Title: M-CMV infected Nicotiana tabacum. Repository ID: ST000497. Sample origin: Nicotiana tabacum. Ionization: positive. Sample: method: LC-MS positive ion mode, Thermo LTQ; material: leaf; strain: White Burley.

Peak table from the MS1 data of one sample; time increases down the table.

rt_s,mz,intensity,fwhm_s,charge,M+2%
32,793.0,1.5e4,2,-,-
32,746.7,1.5e4,5,-,-
32,619.4,1.4e4,2,-,-
32,392.6,1.4e4,6,-,-
32,576.4,1.4e4,3,-,-
32,651.2,1.4e4,4,-,-
32,268.2,1.4e4,5,-,-
32,600.0,1.3e4,5,-,-
32,425.1,1.2e4,3,-,-
32,494.7,1.2e4,7,-,-
32,889.2,1.2e4,6,-,-
32,462.1,1.1e4,5,-,-
32,420.3,1.1e4,5,-,-
32,427.3,1.1e4,4,-,-
32,216.9,6.3e4,5,-,-
32,459.0,4.4e4,5,-,-
32,474.6,3.6e4,5,-,-
32,262.2,3.6e4,2,-,-
32,231.1,3.5e4,6,-,-
32,203.1,3.2e4,6,-,-
32,254.0,2.7e4,5,-,-
32,487.9,2.7e4,4,-,-
32,129.1,2.6e4,6,-,-
32,126.0,2.5e4,4,-,-
32,660.9,2.5e4,3,-,-
32,615.8,2.4e4,1,-,-
32,161.0,2.4e4,4,-,-
32,445.1,2.4e4,6,-,-
32,496.1,2.4e4,3,-,-
32,442.5,2.3e4,2,-,-
32,447.1,2.1e4,5,-,-
32,686.9,2.0e4,9,-,-
32,590.2,2.0e4,4,1,-
32,430.2,2.0e4,5,-,-
32,722.5,2.0e4,3,-,-
32,276.9,2.0e4,5,-,-
32,596.4,2.0e4,2,-,-
32,510.0,1.9e4,4,-,-
32,487.0,1.9e4,6,-,-
32,391.7,1.9e4,5,-,-
32,288.8,1.8e4,4,-,-
32,502.2,1.8e4,6,-,-
32,849.9,1.8e4,1,-,-
32,517.6,1.7e4,3,-,-
32,533.2,1.7e4,3,-,-
32,759.7,1.7e4,4,-,-
32,305.8,1.7e4,4,-,-
32,269.0,1.6e4,5,-,-
32,404.1,1.5e4,2,-,-
32,437.9,1.5e4,2,-,-
32,519.3,1.5e4,3,-,-
32,732.0,1.5e4,6,-,-
32,481.9,1.4e4,5,-,-
32,996.5,1.4e4,2,-,-
32,980.2,1.4e4,4,-,-
32,960.1,1.4e4,3,-,-
32,618.0,1.3e4,4,-,-
32,808.8,1.3e4,3,-,-
32,359.8,1.3e4,3,-,-
32,912.4,1.3e4,4,-,-
32,288.0,1.2e4,6,-,-
32,378.6,1.2e4,2,-,-
32,973.6,1.2e4,7,-,-
32,666.1,1.2e4,5,-,-
32,409.0,1.2e4,2,-,-
32,964.4,1.2e4,3,-,-
32,467.8,1.2e4,5,-,-
32,647.6,1.2e4,2,-,-
32,611.1,1.1e4,3,-,-
32,736.8,1.1e4,3,-,-
32,372.6,1.1e4,4,-,-
33,348.5,6.3e4,4,1,-
33,176.9,5.4e4,5,-,-
33,140.9,4.6e4,5,-,-
33,346.2,3.9e4,4,-,-
33,515.0,3.3e4,5,-,-
33,417.6,3.0e4,2,-,-
33,557.9,2.6e4,3,-,-
33,460.3,2.4e4,4,-,-
33,402.9,2.4e4,5,-,-
33,702.3,2.4e4,4,1,-
33,254.9,2.3e4,6,-,-
33,704.9,2.3e4,2,-,-
33,206.0,2.2e4,5,-,-
33,774.1,2.1e4,4,-,-
33,643.0,2.1e4,5,-,-
33,362.1,2.1e4,5,-,-
33,266.8,1.9e4,3,-,-
33,401.7,1.9e4,6,-,-
33,970.3,1.8e4,4,-,-
33,258.9,1.8e4,4,-,-
33,552.3,1.5e4,4,-,-
33,516.6,1.5e4,3,-,-
33,723.1,1.4e4,5,-,-
33,560.0,1.4e4,4,-,-
33,554.4,1.4e4,3,-,-
33,468.5,1.4e4,5,-,-
33,561.0,1.4e4,5,-,-
33,832.3,1.4e4,3,-,-
33,581.3,1.3e4,3,-,-
33,479.2,1.3e4,2,-,-
33,768.2,1.2e4,3,-,-
33,655.3,1.2e4,3,-,-
33,816.5,1.1e4,3,-,-
33,229.1,1.1e4,3,-,-
33,320.2,1.1e4,3,-,-
33,667.9,1.1e4,3,-,-
33,160.0,4.6e4,5,-,-
33,362.6,4.3e4,3,-,-
33,364.6,3.3e4,5,-,-
33,363.6,3.0e4,4,-,-
33,261.9,2.9e4,3,-,-
33,574.1,2.7e4,3,-,-
33,274.0,2.1e4,3,-,-
33,544.3,1.8e4,2,-,-
33,503.3,1.8e4,3,-,-
33,536.2,1.7e4,2,-,-
33,498.1,1.7e4,3,-,-
33,333.0,1.7e4,3,-,-
33,191.9,1.5e4,6,-,-
33,561.3,1.5e4,3,-,-
33,652.2,1.4e4,7,-,-
33,610.1,1.4e4,3,-,-
33,451.9,1.4e4,5,-,-
33,240.8,1.4e4,4,-,-
33,485.0,1.3e4,5,-,-
33,763.3,1.3e4,3,-,-
33,380.7,1.3e4,4,-,-
33,666.9,1.2e4,7,-,-
33,673.9,1.1e4,5,-,-
33,399.1,1.1e4,6,-,-
33,555.9,1.1e4,3,-,-
33,638.7,1.0e4,5,-,-
34,142.9,6.3e4,5,-,-
34,177.9,4.8e4,5,-,-
34,134.0,4.1e4,4,-,-
34,304.8,3.9e4,3,-,-
34,162.2,3.6e4,4,-,-
34,260.8,3.3e4,4,-,-
34,212.9,3.2e4,3,-,-
34,286.8,2.8e4,5,-,-
34,212.1,2.4e4,4,-,-
34,555.1,1.6e4,3,-,-
34,598.8,1.5e4,5,-,-
34,303.0,1.4e4,6,-,-
34,553.4,1.4e4,4,-,-
34,684.3,1.4e4,4,-,-
34,532.2,1.3e4,5,-,-
34,452.7,1.3e4,3,-,-
34,597.2,1.3e4,5,-,-
34,615.0,1.3e4,4,-,-
34,947.0,1.3e4,4,-,-
34,376.1,1.2e4,3,-,-
34,728.9,1.2e4,5,-,-
34,518.2,1.2e4,6,-,-
34,701.0,1.2e4,3,-,-
34,639.9,1.1e4,2,-,-
34,860.2,1.1e4,2,-,-
34,252.7,5.1e4,3,-,-
34,139.8,4.7e4,5,-,-
34,347.4,4.6e4,4,-,-
34,416.5,4.3e4,5,-,-
34,528.9,3.9e4,4,-,-
34,222.9,3.8e4,5,-,-
34,400.6,3.4e4,5,-,-
34,524.2,2.5e4,3,1,-
34,659.0,2.5e4,5,1,-
34,175.9,2.4e4,5,-,-
34,446.1,2.2e4,5,-,-
34,630.9,2.2e4,2,-,-
34,557.2,2.2e4,3,-,-
34,609.3,2.0e4,3,-,-
34,546.2,1.9e4,3,1,-
34,426.5,1.9e4,4,-,-
34,688.2,1.8e4,4,-,-
34,767.0,1.8e4,3,-,-
34,699.1,1.7e4,2,-,-
34,480.4,1.6e4,4,-,-
34,432.1,1.6e4,5,-,-
34,592.6,1.6e4,3,-,-
34,504.0,1.6e4,5,-,-
34,584.2,1.5e4,3,-,-
34,984.8,1.5e4,5,-,-
34,690.4,1.4e4,3,-,-
34,545.2,1.4e4,6,-,-
34,276.4,1.4e4,3,-,-
34,745.9,1.3e4,2,-,-
34,888.7,1.3e4,4,-,-
34,501.3,1.3e4,3,-,-
34,439.0,1.3e4,5,-,-
34,645.9,1.2e4,4,-,-
34,654.0,1.2e4,4,-,-
34,751.1,1.2e4,5,-,-
34,472.5,1.2e4,8,-,-
34,887.8,1.0e4,6,-,-
34,346.6,4.3e4,5,-,-
34,512.9,3.0e4,5,-,-
34,559.2,3.0e4,3,-,-
34,443.1,2.9e4,5,-,-
34,264.8,2.6e4,3,-,-
34,529.9,2.2e4,2,-,-
34,928.9,2.1e4,4,-,-
34,531.0,1.9e4,5,-,-
34,489.5,1.7e4,3,-,-
34,766.6,1.6e4,4,-,-
34,475.7,1.5e4,5,-,-
34,256.3,1.4e4,2,-,-
34,744.0,1.4e4,4,-,-
34,629.4,1.3e4,4,-,-
34,333.7,1.2e4,2,-,-
34,486.1,1.2e4,2,-,-
34,587.3,1.2e4,8,-,-
34,318.2,1.1e4,5,-,-
34,789.2,1.1e4,3,-,-
35,287.0,2.6e4,6,-,-
35,305.0,2.1e4,4,-,-
35,159.4,1.8e4,4,-,-
35,673.1,1.7e4,6,-,-
35,828.1,1.2e4,2,-,-
35,502.9,1.8e4,3,-,-
35,689.1,1.7e4,4,-,-
35,481.1,1.7e4,3,-,-
35,330.9,1.4e4,5,-,-
35,142.2,1.3e4,3,-,-
35,580.9,1.2e4,6,-,-
36,317.2,3.7e4,5,-,-
36,300.9,2.9e4,2,-,-
36,284.8,2.5e4,4,-,-
36,650.9,2.0e4,3,-,-
36,644.7,1.7e4,7,-,-
36,707.3,1.1e4,2,-,-
36,186.9,6.1e4,3,-,-
36,520.9,3.2e4,2,-,-
36,437.1,1.9e4,4,-,-
36,434.9,1.9e4,2,-,-
36,732.7,1.8e4,3,-,-
36,238.0,1.6e4,3,-,-
36,566.9,1.4e4,2,-,-
36,285.9,1.3e4,2,-,-
36,352.1,1.3e4,5,-,-
36,601.9,1.3e4,2,-,-
36,353.1,1.2e4,3,-,-
37,323.1,6.1e4,2,-,-
37,518.9,4.4e4,2,1,-
37,488.9,3.8e4,3,-,-
37,451.0,3.3e4,2,-,-
37,550.8,3.2e4,3,-,-
37,602.8,2.6e4,2,-,-
37,564.9,2.0e4,2,-,-
37,734.7,1.9e4,2,-,-
37,688.8,1.7e4,3,-,-
37,816.6,1.2e4,2,-,-
37,652.9,1.2e4,7,-,-
37,420.8,5.1e4,2,-,-
37,406.9,4.2e4,2,1,-
37,490.9,4.2e4,2,-,-
37,574.8,3.0e4,3,-,-
37,253.0,2.7e4,5,-,-
37,298.8,2.7e4,3,-,-
37,740.8,2.6e4,2,1,-
37,238.9,2.6e4,6,-,-
37,604.8,1.9e4,2,-,-
37,422.9,1.8e4,2,-,-
37,605.8,1.4e4,5,-,-
37,687.7,1.2e4,2,-,-
37,750.5,1.1e4,4,-,-
37,767.4,1.0e4,3,-,-
37,504.8,5.9e4,2,1,29
37,572.8,5.2e4,2,-,-
37,742.6,4.0e4,1,-,-
37,656.5,3.8e4,3,1,-
37,756.6,3.4e4,2,1,-
37,588.7,3.0e4,3,-,-
37,658.8,2.8e4,1,-,-
37,726.8,2.6e4,1,-,-
37,672.8,2.4e4,4,1,-
37,824.6,2.3e4,1,1,-
37,840.4,2.2e4,2,1,-
37,758.7,2.0e4,1,-,-
37,910.7,1.9e4,3,-,-
37,826.6,1.8e4,7,-,-
37,853.8,1.7e4,2,-,-
37,810.7,1.4e4,1,-,-
37,669.0,1.3e4,3,-,-
37,662.8,1.3e4,2,-,-
37,833.7,1.3e4,3,-,-
37,708.7,1.1e4,3,-,-
38,878.5,5.1e4,2,-,-
38,376.1,4.0e4,2,-,-
38,464.9,3.7e4,2,-,-
38,628.1,3.6e4,2,-,-
38,880.6,3.3e4,2,-,-
38,716.8,3.2e4,2,-,-
38,297.0,3.0e4,3,-,-
38,802.5,2.7e4,2,-,-
38,510.9,2.7e4,3,-,-
38,382.9,2.7e4,2,-,-
38,800.6,2.6e4,2,-,-
38,718.7,2.4e4,4,-,-
38,594.6,2.3e4,2,-,-
38,798.6,2.3e4,2,-,-
38,259.0,2.2e4,3,-,-
38,343.0,2.1e4,2,-,-
38,962.8,2.0e4,2,-,-
38,970.3,2.0e4,3,-,-
38,466.8,1.9e4,5,-,-
38,799.9,1.6e4,3,-,-
38,884.6,1.6e4,3,-,-
38,715.9,1.6e4,2,-,-
38,882.6,1.6e4,2,-,-
38,596.8,1.4e4,2,-,-
38,724.7,1.3e4,9,-,-
38,744.7,1.3e4,6,-,-
38,924.6,1.3e4,3,-,-
38,922.5,1.3e4,2,-,-
38,361.0,1.1e4,4,-,-
38,806.9,1.1e4,3,-,-
38,796.5,6.4e4,2,1,-
38,526.8,5.3e4,3,-,-
38,275.0,4.4e4,2,-,-
38,358.9,4.0e4,2,-,-
38,548.7,3.7e4,2,-,-
38,191.0,3.6e4,2,-,-
38,694.6,3.3e4,2,1,-
38,442.8,3.3e4,2,-,-
38,630.7,2.8e4,2,-,-
38,780.7,2.7e4,2,-,-
38,778.5,2.7e4,2,-,-
38,965.5,2.3e4,3,1,-
38,426.8,2.3e4,2,-,-
38,669.7,1.9e4,2,-,-
38,794.0,1.8e4,2,-,-
38,790.5,1.7e4,2,-,-
38,752.6,1.6e4,7,-,-
38,762.6,1.6e4,3,-,-
38,905.6,1.0e4,3,-,-
39,199.0,5.8e4,1,-,-
39,786.7,4.4e4,2,1,-
39,536.9,4.0e4,1,-,-
39,189.2,3.9e4,2,-,-
39,868.5,3.4e4,2,-,-
39,610.7,3.4e4,3,-,-
39,620.7,3.4e4,2,1,-
39,702.7,3.2e4,3,-,-
39,522.8,3.1e4,2,1,-
39,776.7,3.1e4,2,-,-
39,704.6,2.9e4,1,-,-
39,516.8,2.8e4,2,-,-
39,860.5,2.7e4,2,1,-
39,862.5,2.6e4,2,1,-
39,692.8,2.5e4,2,-,-
39,542.1,2.4e4,2,-,-
39,684.8,2.4e4,1,-,-
39,944.5,2.3e4,2,-,-
39,872.5,2.2e4,2,1,-
39,774.9,2.0e4,2,-,-
39,956.3,2.0e4,2,1,-
39,946.4,1.9e4,2,-,-
39,698.6,1.8e4,2,-,-
39,614.5,1.7e4,5,-,-
39,743.9,1.7e4,3,-,-
39,993.8,1.7e4,3,-,-
39,827.9,1.7e4,2,1,-
39,626.0,1.7e4,3,-,-
39,612.6,1.7e4,4,-,-
39,444.9,1.6e4,2,-,-
39,538.9,1.6e4,2,-,-
39,795.8,1.6e4,4,-,-
39,764.6,1.5e4,3,-,-
39,978.6,1.4e4,2,1,-
39,788.1,1.4e4,2,-,-
39,706.7,1.3e4,3,-,-
39,960.4,1.3e4,4,-,-
39,866.6,1.3e4,3,-,-
39,912.6,1.3e4,3,-,-
39,586.6,1.3e4,4,-,-
39,943.7,1.2e4,3,-,-
39,998.4,1.2e4,2,-,-
39,108.9,1.2e4,3,-,-
39,906.5,1.1e4,4,-,-
39,745.6,1.1e4,4,-,-
39,822.7,1.1e4,6,-,-
39,428.9,1.1e4,2,-,-
39,898.6,1.1e4,2,-,-
39,578.8,1.0e4,3,-,-
39,223.0,5.0e4,2,-,-
39,177.2,4.8e4,2,-,-
39,182.2,4.0e4,2,-,-
39,213.1,3.9e4,2,-,-
39,325.3,3.7e4,2,-,-
39,342.2,3.5e4,2,-,-
39,380.2,3.4e4,3,-,-
39,453.0,3.2e4,2,-,-
39,602.7,3.0e4,2,-,-
39,369.0,2.9e4,1,-,-
39,144.1,2.7e4,1,-,-
39,994.6,2.5e4,2,-,-
39,385.2,2.5e4,1,-,-
39,676.2,2.4e4,2,-,-
39,455.0,2.4e4,1,-,-
